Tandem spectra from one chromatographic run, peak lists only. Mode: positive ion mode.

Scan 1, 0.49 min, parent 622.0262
229.9213:0.043
234.9890:0.068
247.9318:0.080
248.9873:0.062
254.9312:0.050
269.9714:0.043
275.0302:0.043
287.9352:0.043
288.0892:0.050
309.0212:0.065
352.9414:0.076
354.9188:0.046
540.0044:0.175
543.2888:0.041
558.0211:0.054
581.3492:0.049
584.8846:0.043
622.0280:1.000

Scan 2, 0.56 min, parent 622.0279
186.0036:0.042
186.0458:0.053
222.9589:0.037
243.9436:0.068
245.9425:0.047
246.9300:0.052
267.9392:0.058
270.9165:0.053
287.9488:0.065
289.0927:0.069
311.9420:0.047
353.0877:0.044
414.9741:0.048
424.9943:0.045
475.9840:0.071
523.0859:0.050
540.0010:0.156
622.0294:1.000

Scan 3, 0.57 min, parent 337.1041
116.0679:0.129
128.0424:0.084
134.0440:0.091
143.0145:0.105
158.9730:0.080
172.9893:0.119
177.1052:0.105
187.0198:0.087
203.1402:0.091
223.0436:0.070
263.0735:0.140
267.0087:0.084
280.1598:0.122
292.9664:0.073
305.0558:0.063
309.0663:0.063
335.0988:0.192
337.1087:1.000

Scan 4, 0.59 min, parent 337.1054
85.0291:0.075
147.0156:0.054
147.1166:0.067
158.9947:0.059
162.9697:0.049
176.0722:0.052
223.0404:0.059
235.0293:0.082
242.9024:0.044
263.0520:0.101
273.0516:0.057
291.0689:0.144
294.8643:0.052
295.9015:0.049
306.9590:0.059
321.0737:0.052
337.1102:1.000

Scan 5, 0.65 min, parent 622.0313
182.9676:0.048
204.9751:0.043
247.9327:0.041
288.0087:0.043
289.9400:0.044
393.9787:0.058
394.9795:0.044
396.9207:0.053
439.3718:0.044
477.9849:0.079
478.9821:0.046
496.7654:0.051
539.9953:0.107
558.0187:0.071
580.2637:0.041
580.9378:0.044
605.0427:0.051
622.0274:1.000

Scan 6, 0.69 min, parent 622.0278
212.9156:0.053
268.9780:0.040
272.9316:0.051
305.9514:0.042
329.9315:0.062
330.9507:0.057
337.1033:0.048
413.9729:0.061
446.7904:0.050
475.9936:0.051
477.9969:0.061
496.0037:0.048
540.0092:0.061
558.0056:0.101
560.9682:0.061
577.3331:0.044
581.9443:0.042
622.0265:1.000

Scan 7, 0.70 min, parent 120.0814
108.0377:0.099
120.0809:1.000

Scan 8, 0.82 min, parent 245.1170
98.0704:0.190
131.0495:0.990
154.0769:0.340
161.9886:0.360
170.9603:0.350
188.9923:0.280
189.0211:0.220
189.0501:0.600
195.0411:0.260
196.1656:0.170
200.0347:0.160
216.8384:0.220
219.0426:0.270
225.0071:0.260
227.1225:0.160
227.2008:0.160
229.0873:1.000

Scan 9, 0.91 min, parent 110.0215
84.9612:0.073
86.0083:0.118
86.9784:0.055
87.0040:1.000
96.0099:0.264
99.0128:0.073
100.9449:0.095
103.9950:0.118
108.0170:0.095

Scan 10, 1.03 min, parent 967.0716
565.1978:0.021
621.6926:0.022
633.9262:0.025
655.9730:0.029
677.9844:0.047
789.9852:0.110
790.9976:0.022
797.9332:0.022
802.4877:0.028
860.9042:0.030
867.7703:0.025
921.3871:0.030
921.8452:0.045
922.0057:1.000
923.0085:0.177
924.0153:0.036

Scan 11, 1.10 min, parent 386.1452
109.0307:0.194
121.0643:0.842
122.0714:0.122
137.0300:0.162
146.0579:0.392
147.0605:0.117
159.0205:0.099
208.0650:0.243
231.0178:0.113
235.0937:0.104
245.9890:0.108
250.1358:0.135
314.9927:0.099
320.0693:0.122
354.0610:0.140
363.2463:0.113
364.0251:0.104
386.1400:1.000

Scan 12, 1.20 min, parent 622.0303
174.9745:0.046
204.9670:0.057
206.0430:0.051
267.9369:0.049
285.9418:0.043
287.9459:0.054
289.9423:0.041
309.9579:0.056
328.0988:0.051
331.9534:0.102
333.9477:0.057
365.1440:0.051
369.0372:0.049
391.9986:0.044
413.9807:0.102
455.9843:0.054
456.4711:0.057
622.0342:1.000

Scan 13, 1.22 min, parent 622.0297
181.0895:0.043
206.9684:0.045
249.9334:0.040
265.9467:0.045
282.8586:0.045
290.9337:0.057
297.0251:0.043
316.9459:0.067
415.9765:0.054
435.1721:0.042
443.9600:0.057
457.9869:0.054
477.9815:0.045
478.9734:0.054
527.4771:0.042
540.0090:0.138
619.3008:0.067
622.0279:1.000

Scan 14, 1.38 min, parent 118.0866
91.0476:0.141
115.5066:0.069
118.0867:1.000

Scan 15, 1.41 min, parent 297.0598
76.0499:0.078
86.0979:0.102
105.0332:1.000
106.0408:0.127
115.0410:0.094
116.9879:0.058
119.0341:0.061
161.0597:0.080
175.0437:0.097
193.0256:0.066
194.9462:0.091
205.0709:0.058
213.0565:0.072
234.0840:0.058
235.0776:0.064
253.0369:0.061
272.9327:0.078
281.2454:0.086

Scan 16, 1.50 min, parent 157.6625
100.1133:0.742
105.9512:0.398
106.9911:1.000
107.9255:0.226
125.0032:0.656
126.1227:0.430
135.0271:0.247
139.0751:0.247

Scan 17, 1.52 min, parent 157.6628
84.0802:0.482
95.9686:0.322
100.1164:1.000
106.9874:0.768
115.9654:0.428
126.1295:0.821
132.9889:0.303
153.9635:0.607

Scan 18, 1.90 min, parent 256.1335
111.0399:0.197
161.1315:0.122
167.0730:0.213
173.0079:0.106
183.0659:0.110
187.0371:0.138
189.0585:0.146
202.0867:0.142
208.0764:0.150
209.0927:0.138
213.0521:0.161
217.0495:0.189
226.0841:0.217
227.0813:0.165
229.0462:0.126
238.1403:0.134
244.0739:0.157
256.1360:1.000

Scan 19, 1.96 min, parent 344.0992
81.0309:0.100
85.0288:0.073
116.0480:0.073
129.1054:0.080
134.0609:1.000
135.0122:0.076
135.0615:0.107
135.1201:0.086
143.8678:0.097
177.0060:0.076
177.0565:0.104
229.0876:0.076
244.9985:0.090
252.0885:0.083
268.1170:0.080
310.9031:0.114
315.8827:0.097
344.1040:0.100

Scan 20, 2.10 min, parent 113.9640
90.9472:0.671
113.9631:1.000

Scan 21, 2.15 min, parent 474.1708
85.0419:0.043
126.0239:0.068
127.0340:0.239
145.0282:0.049
177.0558:0.132
181.0917:0.046
185.0981:1.000
186.1031:0.172
203.0705:0.209
230.0914:0.080
245.0854:0.045
299.1132:0.057
371.0946:0.048
430.1811:0.805
431.1775:0.292
432.1764:0.068
471.1817:0.062
474.1696:0.619

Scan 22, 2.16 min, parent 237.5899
100.0234:0.045
115.0571:0.050
117.0705:0.045
127.0350:0.250
147.0476:0.082
171.0916:0.084
175.0431:0.238
176.0423:0.143
177.0398:0.048
186.1044:0.261
187.0377:0.227
187.1079:0.061
203.0709:1.000
204.0710:0.168
213.0990:0.048
230.0946:0.406
231.0993:0.080
231.9339:0.052

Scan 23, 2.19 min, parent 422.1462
85.0281:0.110
134.0334:0.075
134.0611:1.000
135.0647:0.070
145.0524:0.055
171.0757:0.046
176.0746:0.167
179.0506:0.044
188.0739:0.106
191.0288:0.046
214.0922:0.047
242.1164:0.202
260.0938:0.336
260.1287:0.212
261.0962:0.103
263.0564:0.044
270.0748:0.057
379.1037:0.048

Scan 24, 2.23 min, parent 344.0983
98.9757:0.123
105.0328:0.113
116.0496:0.074
121.0949:0.070
134.0606:1.000
141.0329:0.130
188.9986:0.067
196.0181:0.102
205.0889:0.074
229.0848:0.144
264.0719:0.099
287.0218:0.077
289.0498:0.113
315.1560:0.067
316.8773:0.085
326.0713:0.088
342.1713:0.067
344.0933:0.106

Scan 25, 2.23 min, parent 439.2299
95.0093:0.112
115.0536:0.112
134.0554:0.108
137.0759:0.104
138.0281:0.124
161.0864:0.108
179.0717:0.131
203.0563:0.378
204.0522:0.096
220.1825:0.116
223.0651:0.108
230.0480:0.104
275.0435:0.147
313.0758:0.124
358.1341:0.124
418.0122:0.139
437.2149:0.135
439.2303:1.000

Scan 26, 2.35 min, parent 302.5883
81.0646:0.295
97.0292:0.295
105.0322:0.719
145.0593:0.345
161.0294:0.288
200.0431:0.302
219.0181:0.360
224.1067:0.360
237.0329:0.259
259.0970:0.396
260.1054:0.317
279.0355:1.000
280.0450:0.381
280.0664:0.288
297.0487:0.288
298.0716:0.690
300.0663:0.252
301.0775:0.273

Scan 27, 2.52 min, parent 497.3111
81.0679:0.075
115.0761:0.082
125.0959:0.111
143.1065:0.081
159.1154:0.064
171.0777:0.078
177.1302:0.098
189.0902:0.077
199.1489:0.064
281.1463:0.077
387.2148:0.059
409.1098:0.080
425.2803:0.130
426.2768:0.080
443.2805:0.098
461.2981:0.083
495.1526:0.082
497.3112:1.000

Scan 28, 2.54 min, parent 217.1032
77.0364:0.021
79.0534:0.032
91.0528:0.023
94.0805:0.021
103.0562:0.042
105.0412:0.021
116.0504:0.093
117.0565:0.028
119.0865:0.020
121.0648:0.973
122.0696:0.140
132.0424:0.021
134.0609:1.000
135.0629:0.117
138.0914:0.044
152.0702:0.049
217.1020:0.132

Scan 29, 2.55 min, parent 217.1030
93.0694:0.034
95.0503:0.024
116.0478:0.040
121.0650:1.000
122.0685:0.125
134.0601:0.962
135.0622:0.101
138.0916:0.025
152.0714:0.024
209.0921:0.023
217.1036:0.145

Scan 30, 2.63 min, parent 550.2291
85.0283:0.030
105.0339:0.170
121.0638:0.032
175.0380:0.041
203.1803:0.025
214.0976:0.023
219.1744:0.029
224.1061:0.755
225.1091:0.216
242.0780:0.047
242.1164:1.000
243.1194:0.127
244.1247:0.035
404.1747:0.138
405.1760:0.035
511.1884:0.054
526.9900:0.063
538.4965:0.030

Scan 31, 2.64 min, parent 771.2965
105.0350:0.028
121.0650:0.089
122.0620:0.022
127.0384:0.022
138.0923:0.040
213.0383:0.024
224.1070:0.338
225.1139:0.036
228.1006:0.013
242.1171:0.028
476.1519:0.019
494.1663:0.038
512.1741:0.073
513.1736:0.013
530.1869:0.180
531.1871:0.049
548.1957:0.028
771.2964:1.000

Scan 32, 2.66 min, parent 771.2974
105.0337:0.049
121.0665:0.055
122.0626:0.013
127.0367:0.018
138.0927:0.019
224.1071:0.260
225.1083:0.069
231.0476:0.013
242.1183:0.015
476.1573:0.038
494.1664:0.027
495.1652:0.013
512.1770:0.077
513.1819:0.025
530.1854:0.175
531.1913:0.053
548.1991:0.020
771.2968:1.000

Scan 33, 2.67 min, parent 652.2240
105.0322:0.250
179.1043:0.062
207.0713:0.092
224.1081:1.000
225.1078:0.209
242.0797:0.080
242.1149:0.900
249.0353:0.088
337.1027:0.349
367.1873:0.072
403.2473:0.068
425.2371:0.080
427.2454:0.066
454.2174:0.084
458.0860:0.080
471.2355:0.185
551.2360:0.068
576.5098:0.070

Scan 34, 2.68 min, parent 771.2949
105.0335:0.051
107.0471:0.017
121.0644:0.048
127.0385:0.025
138.0915:0.059
224.1074:0.294
225.1140:0.069
242.1175:0.023
282.1329:0.023
476.1545:0.026
494.1707:0.039
512.1760:0.112
513.1805:0.020
530.1842:0.176
531.2062:0.030
546.1316:0.017
548.1949:0.022
771.2968:1.000

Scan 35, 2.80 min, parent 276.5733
119.0508:0.086
143.0044:0.096
147.0478:0.129
161.0106:0.079
175.0357:0.278
176.0454:0.094
177.0081:0.102
179.0291:0.079
185.0137:0.152
191.0670:0.083
203.0257:0.230
203.0688:0.152
207.0658:1.000
221.0362:0.107
222.0490:0.203
233.0704:0.083
256.0622:0.376
265.0661:0.328

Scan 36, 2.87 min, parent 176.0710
119.0516:0.087
120.0509:0.145
128.0668:0.129
131.0016:0.116
134.1093:0.100
143.0415:0.091
148.9956:0.112
150.0162:0.087
152.0332:0.075
155.0496:0.158
156.9717:0.091
158.0009:0.145
158.0907:0.083
161.0455:0.116
176.0692:1.000

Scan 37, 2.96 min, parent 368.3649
97.0620:0.028
100.1115:0.135
123.0332:0.035
124.0851:0.032
142.0663:0.035
177.0043:0.033
201.0411:0.040
205.0633:0.032
207.0614:0.053
245.0714:0.028
261.0949:0.040
284.1041:0.032
292.1790:0.031
323.3000:0.031
327.0905:0.028
330.9985:0.031
348.9954:0.035
368.3660:1.000

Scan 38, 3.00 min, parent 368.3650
100.1145:0.109
119.0480:0.051
130.0825:0.051
203.1102:0.060
206.0936:0.043
231.0996:0.056
263.0999:0.051
268.9039:0.056
284.0386:0.053
286.0243:0.041
309.1145:0.043
322.0799:0.049
351.0907:0.049
351.1151:0.047
366.1458:0.071
366.3167:0.045
366.3670:0.051
368.3638:1.000

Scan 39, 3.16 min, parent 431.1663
127.0382:0.165
147.0272:0.202
153.0695:0.143
159.0344:0.224
159.0840:0.118
165.1006:0.588
165.1331:0.132
175.0407:0.118
181.0965:0.210
183.1135:1.000
184.1055:0.118
266.1771:0.132
267.0163:0.110
308.1095:0.121
313.1401:0.158
395.0709:0.110
414.1644:0.136
431.1661:0.644

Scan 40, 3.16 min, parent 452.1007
166.9608:0.073
175.0421:0.118
203.0068:0.073
203.0442:0.087
203.0711:1.000
204.0734:0.122
245.0201:0.073
245.0813:0.520
273.0439:0.129
273.0699:0.179
288.0557:0.101
288.0891:0.485
289.0925:0.087
291.0647:0.073
314.0249:0.075
404.9479:0.101
450.1389:0.212
452.0974:0.224

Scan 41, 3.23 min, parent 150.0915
82.0127:0.086
89.0423:0.064
105.0230:0.074
108.9032:0.052
117.0569:0.058
118.0668:0.117
119.0705:0.138
120.1261:0.043
121.0666:0.126
122.0201:0.055
128.0175:0.064
131.9995:0.071
132.0784:0.086
142.0448:0.095
150.0934:1.000

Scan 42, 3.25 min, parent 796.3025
103.0388:0.085
105.0339:0.104
127.0392:0.177
145.0449:0.052
181.1075:0.053
187.0580:0.054
213.0999:0.052
224.1086:1.000
225.1146:0.158
226.1120:0.057
242.1185:0.508
243.1258:0.124
365.0044:0.045
656.2418:0.104
692.2498:0.150
693.2501:0.047
694.2637:0.045
792.3002:0.078

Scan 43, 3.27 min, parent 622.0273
125.9934:0.063
130.0517:0.051
133.0345:0.063
145.0751:0.054
201.0902:0.068
207.0631:0.141
264.1898:0.059
281.2375:0.056
297.1472:0.056
309.1163:0.054
309.9501:0.058
394.9665:0.075
478.0042:0.077
518.7163:0.052
558.0042:0.054
589.1870:0.075
589.2875:0.058
622.0264:1.000

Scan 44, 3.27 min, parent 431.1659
97.0312:0.092
121.0651:0.110
147.0466:0.096
168.0910:0.171
183.1131:1.000
184.1149:0.247
189.0622:0.106
224.1025:0.130
230.0832:0.116
251.1694:0.079
320.2399:0.082
333.1977:0.086
348.2015:0.113
376.1646:0.082
402.1454:0.082
411.6636:0.103
413.1720:0.092
429.2409:0.082

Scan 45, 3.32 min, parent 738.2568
83.9537:0.025
105.0327:0.085
119.0492:0.020
151.0862:0.022
205.0915:0.028
213.0419:0.022
224.0605:0.046
224.1074:1.000
225.1088:0.186
226.1120:0.027
242.1175:0.737
243.1223:0.080
267.9473:0.040
357.0759:0.023
634.2169:0.077
738.2609:0.026

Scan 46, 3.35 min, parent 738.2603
105.0380:0.086
181.0875:0.069
191.0267:0.067
195.0581:0.069
224.1069:1.000
225.1128:0.096
242.1165:0.414
243.1177:0.076
263.0872:0.067
330.1151:0.076
363.1497:0.069
373.0285:0.069
411.1244:0.091
497.0632:0.084
611.1282:0.069
702.6279:0.069
731.8118:0.071
738.2654:0.101

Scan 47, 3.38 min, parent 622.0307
147.1213:0.063
224.1056:0.093
225.0363:0.063
253.1333:0.069
254.1722:0.063
285.1120:0.063
287.9525:0.061
355.1786:0.063
408.1469:0.089
413.9767:0.093
443.2461:0.069
477.9914:0.077
489.2518:0.089
540.0038:0.103
545.1093:0.101
558.0102:0.067
587.3474:0.083
622.0295:1.000

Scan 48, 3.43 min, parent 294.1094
121.0982:0.091
135.1187:0.067
141.0878:0.091
161.0581:0.099
176.0714:0.071
183.0663:0.079
189.0944:0.103
202.9675:0.139
203.8162:0.087
221.0019:0.083
223.0646:0.087
238.9428:0.071
243.1091:0.083
244.9286:0.115
274.1506:0.087
279.0621:0.067
292.1782:0.067
294.1120:1.000

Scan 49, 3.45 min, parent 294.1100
102.9727:0.104
117.0702:0.095
147.0008:0.081
158.9981:0.145
163.0416:0.140
167.0381:0.149
174.0976:0.086
218.9736:0.081
229.9681:0.081
252.0634:0.163
255.0467:0.122
256.9253:0.091
270.0879:0.077
274.1562:0.091
275.1350:0.081
276.0986:0.081
277.2127:0.118
294.1093:1.000

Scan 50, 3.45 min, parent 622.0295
145.0483:0.076
193.0610:0.076
213.0837:0.088
224.1062:0.083
246.9260:0.113
311.9552:0.094
355.1169:0.164
356.1253:0.108
357.0804:0.076
370.0718:0.129
372.0837:0.122
391.1270:0.076
394.1959:0.101
459.1216:0.150
476.9922:0.129
517.1704:0.094
558.0163:0.076
622.0325:1.000

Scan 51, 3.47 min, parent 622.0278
207.0644:0.075
224.1136:0.042
229.0815:0.047
247.9445:0.045
249.1592:0.037
332.9375:0.050
355.1158:0.103
356.1187:0.037
358.1383:0.041
365.1266:0.059
370.0768:0.050
372.0884:0.053
381.2415:0.056
401.2699:0.038
459.1253:0.094
477.9929:0.048
539.9946:0.072
622.0295:1.000

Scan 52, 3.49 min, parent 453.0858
161.0611:0.029
175.0394:0.114
187.0412:0.088
203.0259:0.021
203.0714:1.000
204.0750:0.098
205.0802:0.021
245.0811:0.403
246.0880:0.043
453.0816:0.032

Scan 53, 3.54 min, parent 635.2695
131.0839:0.181
135.1208:0.121
195.1149:0.145
246.1189:0.145
257.1543:0.204
262.1549:0.273
389.2090:0.145
407.2281:0.249
425.2258:0.238
426.2116:0.145
436.2215:0.138
443.2330:0.276
453.2373:0.230
471.2324:1.000
472.2260:0.340
557.2343:0.214
575.2498:0.195
635.2700:0.176

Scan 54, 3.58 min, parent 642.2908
159.1192:0.151
167.0756:0.104
199.1460:0.175
247.1258:0.106
255.2136:0.163
256.2072:0.095
279.0396:0.137
393.2402:0.090
441.2301:0.189
445.2358:0.154
459.2347:0.319
460.2382:0.201
487.2323:0.087
505.2345:0.158
585.1364:0.284
586.1373:0.130
633.2714:0.192
642.2847:1.000

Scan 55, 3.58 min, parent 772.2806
145.0439:0.041
184.9446:0.040
207.0668:0.191
208.0721:0.056
213.0825:0.080
224.1086:1.000
225.1125:0.174
226.1269:0.040
242.1169:0.601
261.0282:0.053
369.1278:0.039
376.6714:0.056
383.0497:0.040
404.1698:0.058
405.1726:0.050
441.6892:0.041
524.6662:0.057
553.6470:0.039

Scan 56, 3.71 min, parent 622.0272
177.0454:0.056
207.0683:0.059
226.9170:0.052
269.1536:0.048
289.1411:0.045
313.1382:0.047
329.9593:0.052
333.9499:0.047
384.2417:0.044
387.2059:0.042
425.2107:0.062
465.7227:0.044
477.9893:0.047
487.2337:0.107
540.0195:0.113
547.2504:0.052
619.2055:0.054
622.0288:1.000

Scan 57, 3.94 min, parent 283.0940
90.9759:0.105
121.0241:0.141
127.0522:0.109
140.9751:0.095
143.0675:0.136
154.0660:0.214
156.0833:0.327
163.1143:0.132
170.0878:0.109
190.9590:0.146
198.0898:0.468
203.9316:0.127
213.0398:0.377
226.0670:0.123
243.0280:0.109
255.0863:0.150
262.1603:0.146
283.0904:1.000

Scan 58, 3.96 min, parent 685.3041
115.0750:0.081
121.1018:0.096
194.9943:0.082
201.0036:0.148
219.0169:0.122
237.0302:0.176
255.2089:0.476
279.0428:0.302
280.0422:0.102
351.0638:0.082
369.0714:0.082
396.1090:0.100
399.3269:0.081
411.0838:0.163
525.1078:0.224
543.1235:0.280
620.3867:0.110
685.3019:1.000

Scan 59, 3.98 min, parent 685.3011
115.0494:0.087
173.1352:0.083
219.0191:0.090
237.0319:0.220
256.2314:0.090
279.0358:0.215
285.2588:0.140
347.0909:0.106
369.0758:0.087
393.0668:0.097
411.0809:0.151
462.2695:0.080
525.1160:0.151
526.1217:0.097
527.1129:0.109
543.1227:0.210
619.3643:0.128
685.3041:1.000

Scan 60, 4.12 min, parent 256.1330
120.0774:0.373
135.0807:0.433
158.0605:0.343
159.0865:0.358
178.0598:0.403
185.0626:0.478
188.0452:0.492
189.0248:0.388
201.0544:0.448
202.0811:0.492
206.0278:0.418
224.1117:0.358
227.0701:0.582
229.0542:1.000
229.0834:0.388
229.9654:0.522
231.0568:0.433
243.0670:0.388

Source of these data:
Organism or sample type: Citrus sinensis
Mass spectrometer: maXis 4G
Preparation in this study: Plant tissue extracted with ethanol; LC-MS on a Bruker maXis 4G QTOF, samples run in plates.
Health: Sick
Genotype: rootstock: Swingle
Material: Roots
Hlb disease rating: 3.5
Strain: Hamlin
Study: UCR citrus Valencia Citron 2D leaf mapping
